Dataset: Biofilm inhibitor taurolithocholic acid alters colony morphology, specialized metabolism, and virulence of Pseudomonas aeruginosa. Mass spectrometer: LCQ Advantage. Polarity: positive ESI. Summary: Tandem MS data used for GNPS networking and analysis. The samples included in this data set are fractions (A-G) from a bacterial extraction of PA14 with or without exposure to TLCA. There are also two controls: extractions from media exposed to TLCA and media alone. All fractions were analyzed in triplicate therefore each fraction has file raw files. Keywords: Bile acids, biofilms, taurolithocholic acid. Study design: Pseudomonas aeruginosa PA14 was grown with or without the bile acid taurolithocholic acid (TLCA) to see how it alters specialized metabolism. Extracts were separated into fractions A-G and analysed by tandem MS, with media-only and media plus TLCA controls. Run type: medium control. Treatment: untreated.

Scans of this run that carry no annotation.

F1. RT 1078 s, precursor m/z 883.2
mz:263.8 ab:0.33 / mz:342.2 ab:0.03 / mz:352.2 ab:0.59 / mz:379.9 ab:0.40 / mz:410.7 ab:0.26 / mz:492.0 ab:0.43 / mz:492.9 ab:0.43 / mz:506.1 ab:0.44 / mz:508.9 ab:0.16 / mz:514.0 ab:0.14 / mz:523.3 ab:1.00 / mz:524.6 ab:0.12 / mz:578.3 ab:0.10 / mz:584.0 ab:0.13 / mz:598.7 ab:0.37 / mz:624.8 ab:0.22 / mz:706.8 ab:0.27 / mz:708.1 ab:0.58 / mz:725.1 ab:0.08 / mz:737.1 ab:0.36 / mz:809.0 ab:0.17 / mz:818.7 ab:0.20 / mz:827.2 ab:0.09 / mz:837.0 ab:0.24 / mz:847.3 ab:0.11 / mz:855.4 ab:0.22 / mz:856.8 ab:0.12 / mz:857.8 ab:0.11

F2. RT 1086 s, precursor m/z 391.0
mz:112.7 ab:0.05 / mz:149.0 ab:1.00 / mz:163.0 ab:0.05 / mz:165.4 ab:0.03 / mz:166.8 ab:0.57 / mz:180.9 ab:0.04 / mz:260.1 ab:0.07 / mz:260.7 ab:0.06 / mz:278.7 ab:0.72

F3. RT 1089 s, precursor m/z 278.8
mz:148.9 ab:0.48 / mz:149.5 ab:0.10 / mz:166.7 ab:1.00 / mz:186.5 ab:0.05 / mz:201.0 ab:0.10 / mz:204.7 ab:0.75 / mz:242.6 ab:0.14 / mz:249.2 ab:0.06 / mz:250.5 ab:0.78 / mz:260.0 ab:0.03 / mz:261.8 ab:0.19

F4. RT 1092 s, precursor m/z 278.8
mz:149.3 ab:0.22 / mz:157.7 ab:0.06 / mz:166.6 ab:1.00 / mz:204.1 ab:0.04 / mz:204.8 ab:0.21 / mz:218.4 ab:0.05 / mz:228.0 ab:0.04 / mz:246.9 ab:0.10 / mz:260.9 ab:0.09

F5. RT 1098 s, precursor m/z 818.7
mz:439.1 ab:0.10 / mz:446.0 ab:0.21 / mz:639.3 ab:0.51 / mz:672.0 ab:0.82 / mz:701.9 ab:1.00 / mz:706.2 ab:0.53 / mz:732.8 ab:0.25 / mz:737.0 ab:0.07 / mz:743.9 ab:0.99 / mz:810.0 ab:0.06

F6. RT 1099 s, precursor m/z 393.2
mz:112.6 ab:0.03 / mz:113.6 ab:0.03 / mz:149.0 ab:1.00 / mz:150.0 ab:0.70 / mz:151.0 ab:0.09 / mz:164.1 ab:0.05 / mz:164.9 ab:0.02 / mz:165.8 ab:0.01 / mz:166.7 ab:0.61 / mz:167.7 ab:0.29 / mz:168.7 ab:0.22 / mz:180.5 ab:0.01 / mz:181.9 ab:0.03 / mz:182.6 ab:0.01 / mz:209.9 ab:0.07 / mz:259.8 ab:0.01 / mz:260.5 ab:0.15 / mz:261.4 ab:0.24 / mz:262.4 ab:0.02 / mz:278.7 ab:0.38 / mz:279.8 ab:0.89 / mz:280.7 ab:0.27 / mz:314.9 ab:0.03 / mz:333.9 ab:0.02 / mz:375.0 ab:0.06

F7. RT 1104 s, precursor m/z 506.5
mz:278.9 ab:0.59 / mz:282.7 ab:0.23 / mz:283.5 ab:0.22 / mz:330.1 ab:0.52 / mz:335.9 ab:0.04 / mz:336.9 ab:0.21 / mz:352.0 ab:0.14 / mz:361.6 ab:1.00 / mz:367.6 ab:0.31 / mz:380.5 ab:0.20 / mz:418.8 ab:0.15 / mz:421.0 ab:0.20 / mz:426.2 ab:0.39 / mz:460.8 ab:0.24 / mz:462.1 ab:0.41 / mz:463.7 ab:0.29 / mz:488.3 ab:0.25

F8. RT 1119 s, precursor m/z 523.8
mz:236.9 ab:0.39 / mz:258.9 ab:0.23 / mz:289.6 ab:0.45 / mz:297.7 ab:0.32 / mz:314.0 ab:0.26 / mz:326.8 ab:0.31 / mz:331.8 ab:0.10 / mz:351.0 ab:0.24 / mz:353.4 ab:0.44 / mz:365.1 ab:0.21 / mz:366.5 ab:0.61 / mz:378.1 ab:0.33 / mz:390.9 ab:0.10 / mz:394.3 ab:0.05 / mz:396.7 ab:1.00 / mz:400.5 ab:0.23 / mz:409.8 ab:0.08 / mz:425.1 ab:0.44 / mz:436.4 ab:0.18 / mz:468.9 ab:0.53 / mz:477.0 ab:0.64 / mz:481.0 ab:0.33 / mz:486.6 ab:0.06 / mz:508.4 ab:0.11 / mz:517.8 ab:0.16 / mz:521.2 ab:0.40

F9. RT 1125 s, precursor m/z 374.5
mz:230.6 ab:0.47 / mz:247.1 ab:0.13 / mz:248.1 ab:0.27 / mz:254.6 ab:0.31 / mz:279.0 ab:0.21 / mz:316.4 ab:0.22 / mz:318.9 ab:0.12 / mz:333.0 ab:0.12 / mz:334.3 ab:0.20 / mz:345.5 ab:1.00 / mz:356.6 ab:0.08 / mz:357.3 ab:0.16 / mz:364.4 ab:0.20 / mz:374.8 ab:0.21

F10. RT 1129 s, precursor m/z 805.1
mz:300.7 ab:0.06 / mz:379.8 ab:0.03 / mz:413.0 ab:0.86 / mz:414.1 ab:1.00 / mz:439.1 ab:0.05 / mz:475.0 ab:0.07 / mz:476.0 ab:0.01 / mz:482.1 ab:0.01 / mz:491.6 ab:0.03 / mz:575.8 ab:0.02 / mz:625.1 ab:0.05 / mz:629.3 ab:0.02 / mz:685.3 ab:0.05 / mz:713.0 ab:0.02 / mz:731.2 ab:0.02 / mz:759.1 ab:0.19 / mz:760.5 ab:0.04 / mz:773.9 ab:0.02 / mz:781.9 ab:0.04 / mz:786.5 ab:0.03 / mz:787.3 ab:0.09 / mz:805.4 ab:0.04

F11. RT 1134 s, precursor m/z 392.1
mz:112.4 ab:0.03 / mz:148.4 ab:0.03 / mz:149.0 ab:1.00 / mz:149.9 ab:0.03 / mz:162.9 ab:0.03 / mz:165.9 ab:0.01 / mz:166.8 ab:0.52 / mz:167.6 ab:0.01 / mz:180.6 ab:0.02 / mz:259.6 ab:0.05 / mz:260.5 ab:0.18 / mz:261.5 ab:0.04 / mz:278.7 ab:0.79 / mz:279.8 ab:0.05

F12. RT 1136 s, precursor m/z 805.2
mz:301.3 ab:0.02 / mz:328.8 ab:0.08 / mz:353.1 ab:0.06 / mz:382.2 ab:0.04 / mz:396.7 ab:0.10 / mz:404.3 ab:0.02 / mz:413.2 ab:0.96 / mz:414.1 ab:1.00 / mz:474.9 ab:0.04 / mz:492.0 ab:0.02 / mz:505.7 ab:0.01 / mz:591.2 ab:0.12 / mz:597.8 ab:0.03 / mz:701.6 ab:0.09 / mz:704.3 ab:0.03 / mz:713.1 ab:0.01 / mz:722.1 ab:0.01 / mz:759.4 ab:0.16 / mz:772.2 ab:0.01 / mz:785.0 ab:0.03 / mz:787.3 ab:0.03 / mz:789.2 ab:0.05

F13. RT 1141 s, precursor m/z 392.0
mz:112.7 ab:0.03 / mz:149.0 ab:1.00 / mz:150.0 ab:0.02 / mz:163.0 ab:0.05 / mz:165.6 ab:0.03 / mz:166.7 ab:0.47 / mz:167.8 ab:0.02 / mz:180.7 ab:0.02 / mz:259.7 ab:0.04 / mz:260.5 ab:0.12 / mz:261.7 ab:0.03 / mz:278.7 ab:0.57 / mz:279.9 ab:0.05

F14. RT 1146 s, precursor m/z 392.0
mz:111.8 ab:0.02 / mz:112.7 ab:0.04 / mz:149.0 ab:1.00 / mz:150.0 ab:0.07 / mz:163.0 ab:0.03 / mz:166.1 ab:0.05 / mz:166.8 ab:0.43 / mz:180.7 ab:0.04 / mz:259.9 ab:0.06 / mz:260.6 ab:0.12 / mz:278.7 ab:0.75 / mz:279.7 ab:0.03

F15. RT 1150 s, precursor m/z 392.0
mz:112.6 ab:0.05 / mz:149.0 ab:1.00 / mz:150.1 ab:0.02 / mz:163.0 ab:0.07 / mz:166.1 ab:0.01 / mz:166.8 ab:0.50 / mz:180.7 ab:0.06 / mz:259.6 ab:0.01 / mz:260.4 ab:0.23 / mz:278.7 ab:0.61 / mz:279.8 ab:0.04

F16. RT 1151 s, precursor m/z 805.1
mz:378.1 ab:0.02 / mz:413.0 ab:0.89 / mz:414.0 ab:1.00 / mz:430.4 ab:0.12 / mz:461.5 ab:0.05 / mz:517.9 ab:0.03 / mz:521.3 ab:0.06 / mz:575.9 ab:0.02 / mz:621.1 ab:0.04 / mz:655.9 ab:0.03 / mz:675.5 ab:0.07 / mz:685.1 ab:0.04 / mz:689.2 ab:0.10 / mz:759.3 ab:0.05 / mz:771.6 ab:0.08 / mz:776.0 ab:0.03 / mz:784.2 ab:0.03 / mz:786.8 ab:0.05 / mz:788.2 ab:0.01

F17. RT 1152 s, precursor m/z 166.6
mz:73.8 ab:0.05 / mz:105.0 ab:0.07 / mz:120.0 ab:0.34 / mz:133.0 ab:0.05 / mz:134.6 ab:0.06 / mz:149.0 ab:1.00 / mz:152.4 ab:0.05 / mz:162.9 ab:0.17

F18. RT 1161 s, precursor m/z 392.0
mz:112.0 ab:0.01 / mz:112.7 ab:0.02 / mz:148.4 ab:0.01 / mz:149.0 ab:1.00 / mz:149.8 ab:0.04 / mz:162.9 ab:0.05 / mz:166.8 ab:0.47 / mz:167.5 ab:0.01 / mz:180.7 ab:0.05 / mz:259.3 ab:0.01 / mz:260.5 ab:0.21 / mz:277.9 ab:0.03 / mz:278.8 ab:0.70 / mz:279.7 ab:0.02

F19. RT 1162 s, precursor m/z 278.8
mz:149.0 ab:1.00 / mz:166.2 ab:0.15 / mz:166.8 ab:0.86 / mz:203.2 ab:0.04 / mz:204.1 ab:0.10 / mz:204.7 ab:0.42 / mz:215.3 ab:0.04 / mz:245.1 ab:0.24 / mz:264.6 ab:0.08 / mz:278.9 ab:0.12

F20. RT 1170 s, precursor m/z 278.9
mz:149.1 ab:0.67 / mz:166.8 ab:1.00 / mz:204.7 ab:0.35 / mz:213.9 ab:0.14 / mz:235.8 ab:0.12 / mz:257.6 ab:0.14 / mz:259.8 ab:0.23 / mz:261.8 ab:0.04 / mz:278.8 ab:0.21

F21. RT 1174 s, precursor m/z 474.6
mz:222.5 ab:0.03 / mz:316.8 ab:0.07 / mz:333.7 ab:0.04 / mz:334.6 ab:0.61 / mz:347.9 ab:0.06 / mz:348.7 ab:0.17 / mz:350.1 ab:0.07 / mz:351.2 ab:0.26 / mz:352.4 ab:1.00 / mz:360.1 ab:0.04 / mz:361.9 ab:0.04 / mz:362.9 ab:0.17 / mz:364.1 ab:0.04 / mz:365.0 ab:0.08 / mz:365.7 ab:0.15 / mz:366.4 ab:0.43 / mz:368.1 ab:0.03 / mz:371.0 ab:0.03 / mz:375.8 ab:0.03 / mz:378.0 ab:0.04 / mz:379.0 ab:0.05 / mz:379.9 ab:0.21 / mz:380.6 ab:0.41 / mz:393.9 ab:0.14 / mz:394.6 ab:0.10 / mz:424.1 ab:0.03 / mz:458.9 ab:0.05 / mz:474.6 ab:0.03

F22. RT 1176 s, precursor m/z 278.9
mz:92.4 ab:0.05 / mz:148.8 ab:0.66 / mz:166.8 ab:1.00 / mz:180.6 ab:0.06 / mz:204.5 ab:0.77 / mz:230.8 ab:0.02 / mz:232.6 ab:0.11 / mz:264.7 ab:0.34 / mz:279.1 ab:0.32

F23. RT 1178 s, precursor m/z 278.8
mz:83.1 ab:0.12 / mz:107.4 ab:0.09 / mz:130.6 ab:0.05 / mz:149.0 ab:0.77 / mz:166.7 ab:1.00 / mz:180.5 ab:0.46 / mz:203.1 ab:0.12 / mz:203.9 ab:0.38 / mz:204.8 ab:0.70 / mz:208.1 ab:0.19 / mz:233.0 ab:0.51 / mz:242.1 ab:0.17 / mz:252.4 ab:0.07 / mz:260.4 ab:0.26 / mz:264.3 ab:0.12 / mz:278.9 ab:0.39

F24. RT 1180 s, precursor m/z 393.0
mz:112.9 ab:0.07 / mz:113.8 ab:0.01 / mz:149.0 ab:1.00 / mz:150.0 ab:0.76 / mz:151.0 ab:0.10 / mz:163.1 ab:0.07 / mz:164.3 ab:0.01 / mz:166.7 ab:0.74 / mz:167.7 ab:0.34 / mz:168.7 ab:0.06 / mz:180.8 ab:0.03 / mz:181.7 ab:0.06 / mz:257.9 ab:0.01 / mz:258.8 ab:0.01 / mz:259.8 ab:0.03 / mz:260.6 ab:0.08 / mz:261.6 ab:0.16 / mz:276.9 ab:0.03 / mz:278.7 ab:0.27 / mz:279.7 ab:0.87 / mz:280.7 ab:0.05 / mz:336.9 ab:0.01 / mz:346.7 ab:0.02 / mz:381.4 ab:0.03

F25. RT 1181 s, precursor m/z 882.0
mz:266.8 ab:0.10 / mz:272.7 ab:0.08 / mz:297.1 ab:0.07 / mz:322.8 ab:0.28 / mz:366.1 ab:0.34 / mz:370.2 ab:0.13 / mz:397.5 ab:0.07 / mz:411.5 ab:0.09 / mz:474.9 ab:0.07 / mz:491.4 ab:0.12 / mz:492.0 ab:0.35 / mz:508.1 ab:0.12 / mz:509.3 ab:0.05 / mz:521.0 ab:0.29 / mz:522.3 ab:0.05 / mz:523.4 ab:0.43 / mz:576.0 ab:0.04 / mz:707.2 ab:1.00 / mz:723.6 ab:0.07 / mz:796.5 ab:0.07 / mz:834.9 ab:0.26 / mz:836.1 ab:0.06 / mz:847.3 ab:0.05 / mz:863.4 ab:0.13 / mz:864.7 ab:0.04 / mz:876.4 ab:0.19 / mz:880.3 ab:0.10 / mz:881.9 ab:0.10

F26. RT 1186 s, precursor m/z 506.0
mz:230.8 ab:0.16 / mz:263.0 ab:0.42 / mz:280.7 ab:0.55 / mz:358.5 ab:0.36 / mz:361.8 ab:0.19 / mz:364.5 ab:0.03 / mz:382.0 ab:0.04 / mz:386.1 ab:0.69 / mz:391.2 ab:0.09 / mz:392.5 ab:0.07 / mz:414.1 ab:1.00 / mz:423.3 ab:0.09 / mz:424.6 ab:0.30 / mz:488.2 ab:0.61

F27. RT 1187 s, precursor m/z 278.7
mz:149.0 ab:0.46 / mz:166.7 ab:1.00 / mz:167.9 ab:0.16 / mz:204.6 ab:0.96 / mz:225.5 ab:0.04 / mz:237.0 ab:0.21 / mz:244.5 ab:0.29 / mz:249.9 ab:0.69 / mz:265.4 ab:0.63 / mz:268.0 ab:0.33 / mz:278.5 ab:0.28

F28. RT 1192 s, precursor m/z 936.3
mz:280.9 ab:0.48 / mz:295.1 ab:0.56 / mz:333.1 ab:0.11 / mz:353.1 ab:0.55 / mz:422.8 ab:0.27 / mz:451.0 ab:0.11 / mz:479.2 ab:0.15 / mz:500.0 ab:0.20 / mz:519.4 ab:0.56 / mz:520.9 ab:0.26 / mz:535.2 ab:0.18 / mz:561.8 ab:0.23 / mz:562.4 ab:0.25 / mz:575.6 ab:0.31 / mz:576.5 ab:0.16 / mz:589.3 ab:0.59 / mz:593.9 ab:0.25 / mz:607.3 ab:1.00 / mz:632.9 ab:0.46 / mz:710.9 ab:0.19 / mz:786.8 ab:0.15 / mz:817.1 ab:0.25 / mz:852.3 ab:0.14 / mz:888.9 ab:0.84 / mz:904.2 ab:0.19 / mz:918.6 ab:0.20 / mz:931.3 ab:0.20 / mz:936.2 ab:0.12

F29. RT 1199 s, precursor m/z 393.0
mz:111.0 ab:0.03 / mz:113.0 ab:0.04 / mz:120.2 ab:0.01 / mz:149.0 ab:1.00 / mz:150.0 ab:0.65 / mz:151.1 ab:0.14 / mz:158.8 ab:0.01 / mz:162.9 ab:0.02 / mz:163.8 ab:0.03 / mz:166.1 ab:0.05 / mz:166.8 ab:0.59 / mz:167.8 ab:0.21 / mz:168.8 ab:0.02 / mz:177.2 ab:0.01 / mz:180.6 ab:0.04 / mz:181.9 ab:0.02 / mz:258.4 ab:0.04 / mz:259.4 ab:0.06 / mz:260.6 ab:0.07 / mz:261.7 ab:0.17 / mz:278.7 ab:0.27 / mz:279.7 ab:0.67 / mz:280.8 ab:0.08

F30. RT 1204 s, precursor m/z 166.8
mz:74.5 ab:0.04 / mz:119.9 ab:0.23 / mz:124.9 ab:0.09 / mz:133.8 ab:0.03 / mz:134.7 ab:0.14 / mz:136.7 ab:0.07 / mz:146.9 ab:0.11 / mz:148.4 ab:0.14 / mz:149.0 ab:1.00 / mz:152.5 ab:0.03 / mz:166.9 ab:0.07
